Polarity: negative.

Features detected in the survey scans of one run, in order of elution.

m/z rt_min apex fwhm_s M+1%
270.861 19.15 2.0e1 8 -
219.819 19.15 1.8e1 9 -
359.706 19.17 2.7e1 17 -
590.588 19.17 2.1e1 19 -
276.792 19.17 1.9e1 7 -
564.676 19.17 1.6e1 7 -
405.699 19.17 1.3e1 6 -
299.783 19.18 3.0e1 6 -
247.930 19.18 2.8e1 14 -
365.700 19.18 2.4e1 10 -
166.890 19.18 1.4e1 10 -
452.668 19.20 2.2e1 10 -
525.674 19.20 2.2e1 11 -
356.709 19.22 2.1e1 9 -
536.695 19.22 2.0e1 10 -
494.744 19.22 1.0e1 12 -
394.817 19.23 2.8e1 10 -
367.712 19.23 2.7e1 7 -
429.789 19.23 2.3e1 10 -
322.749 19.23 2.1e1 7 -
406.707 19.23 1.8e1 9 -
217.821 19.23 1.8e1 11 -
501.603 19.23 1.7e1 8 -
376.695 19.23 9.1e0 8 -
366.714 19.25 3.5e1 11 -
244.853 19.25 2.4e1 8 -
309.778 19.25 2.2e1 5 -
449.661 19.25 2.2e1 10 -
408.700 19.25 1.9e1 13 -
202.885 19.25 1.8e1 12 -
549.605 19.25 1.2e1 10 -
589.565 19.27 1.8e1 6 -
510.603 19.28 2.0e1 16 -
721.540 19.30 1.4e1 6 -
418.779 19.30 1.3e1 9 -
420.674 19.32 1.5e1 4 -
410.690 19.34 1.2e1 6 -
512.607 19.35 1.9e1 4 -
219.824 19.37 1.6e1 10 -
362.704 19.39 3.3e1 7 -
270.854 19.39 2.2e1 9 -
396.814 19.39 1.9e1 9 -
142.894 19.39 1.6e1 5 -
360.714 19.40 3.3e1 17 -
463.743 19.40 1.3e1 7 -
184.882 19.42 1.2e1 15 -
